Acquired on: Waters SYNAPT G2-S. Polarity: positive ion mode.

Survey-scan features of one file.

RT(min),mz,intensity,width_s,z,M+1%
0.16,493.3877,3.5e3,6,-,-
0.17,299.1904,3.5e3,6,-,-
0.17,353.3038,3.0e3,9,-,-
0.21,483.3668,8.7e3,6,-,-
0.21,425.2647,3.7e3,8,-,-
0.21,667.9904,3.2e3,7,-,-
0.23,365.2661,1.0e4,8,-,-
0.26,537.3952,1.0e5,7,1,34
0.26,515.4131,9.4e4,6,1,35
0.26,607.5667,6.4e4,6,1,43
0.26,579.5352,6.3e4,7,1,41
0.26,553.3710,3.7e4,9,1,30
0.26,1089.4802,2.0e4,6,1,74
0.26,619.5271,1.2e4,12,1,43
0.26,647.4583,1.2e4,10,-,-
0.26,663.4541,1.1e4,7,-,-
0.26,647.5590,1.0e4,10,1,51
0.26,329.2150,6.7e3,4,-,-
0.26,591.4974,5.0e3,6,-,-
0.26,437.3608,4.0e3,4,-,-
0.28,397.3826,6.4e3,4,-,-
0.29,550.6291,5.1e4,14,1,41
0.29,666.6036,2.1e4,13,1,44
0.29,668.6172,1.5e4,13,1,40
0.29,640.5872,1.3e4,13,1,46
0.29,522.5977,1.3e4,13,-,-
0.29,692.6189,1.0e4,14,1,55
0.29,695.6381,6.9e3,12,-,-
0.29,393.2056,5.5e3,7,-,-
0.33,638.5723,6.2e3,10,-,-
0.33,487.2720,6.1e3,20,-,-
0.36,97.9691,3.4e4,16,-,-
0.36,141.9589,3.1e4,16,-,-
0.36,460.2722,1.2e4,10,-,-
0.36,615.3380,1.0e4,12,-,-
0.36,471.1465,9.2e3,44,-,-
0.36,384.2193,8.3e3,14,-,-
0.36,521.3441,8.2e3,16,-,-
0.36,503.1387,8.1e3,6,-,-
0.36,495.7419,8.0e3,6,-,-
0.36,671.4793,7.9e3,17,-,-
0.36,393.2193,7.7e3,21,-,-
0.36,473.1445,7.7e3,52,-,-
0.36,617.3384,7.1e3,7,-,-
0.36,350.1788,6.4e3,40,-,-
0.36,436.1606,5.8e3,73,-,-
0.36,292.8899,5.0e3,15,-,-
0.36,427.2147,5.0e3,13,-,-
0.36,327.1833,4.9e3,9,-,-
0.38,246.8628,4.8e5,9,1,7
0.38,459.2405,3.5e5,26,1,25
0.38,413.2350,1.7e5,18,1,27
0.38,339.1983,1.5e5,11,1,21
0.38,385.2037,1.3e5,13,1,23
0.38,559.1657,1.3e5,8,1,31
0.38,531.1342,1.1e5,9,1,30
0.38,218.8678,8.9e4,9,1,10
0.38,264.8730,7.7e4,9,-,-
0.38,172.8623,7.2e4,9,-,-
0.38,113.9639,6.1e4,16,-,-
0.38,352.1936,6.1e4,14,1,28
0.38,202.8728,5.3e4,9,-,-
0.38,380.2246,5.3e4,14,1,27
0.38,244.8675,5.2e4,9,-,-
0.38,232.8837,4.8e4,9,-,-
0.38,318.7929,4.4e4,9,-,-
0.38,519.2403,4.2e4,10,1,33
0.38,116.9721,3.7e4,15,-,-
0.38,190.8728,3.7e4,9,-,-
0.38,463.2374,3.5e4,21,1,34
0.38,127.9797,3.4e4,15,-,-
0.38,236.8783,3.1e4,9,-,-
0.38,208.8831,2.9e4,10,-,-
0.38,364.8347,2.7e4,9,-,-
0.38,131.9745,2.6e4,26,-,-
0.38,457.0970,2.5e4,9,1,31
0.38,413.1993,2.4e4,13,1,28
0.38,145.9901,2.3e4,20,-,-
0.38,457.2447,2.3e4,23,-,-
0.38,543.1926,2.3e4,23,1,29
0.38,454.2612,2.3e4,14,1,36
0.38,669.4713,2.1e4,28,1,44
0.38,288.2897,2.1e4,10,-,-
0.38,637.3050,2.0e4,37,1,40
0.38,485.1277,2.0e4,8,-,-
0.38,72.9373,2.0e4,21,-,-
0.38,515.1617,2.0e4,14,1,30
0.38,250.8591,1.9e4,9,-,-
0.38,98.9616,1.9e4,15,-,-
0.38,429.2145,1.9e4,16,-,-
0.38,245.8662,1.9e4,14,-,-
0.38,399.2195,1.8e4,13,-,-
0.38,557.1693,1.7e4,9,-,-
0.38,349.1312,1.7e4,9,-,-
0.38,426.2305,1.6e4,13,1,31
0.38,558.1654,1.6e4,10,-,-
0.38,282.8836,1.6e4,11,-,-
0.38,250.8939,1.6e4,11,-,-
0.38,529.1398,1.6e4,9,-,-
0.38,411.2404,1.6e4,26,-,-
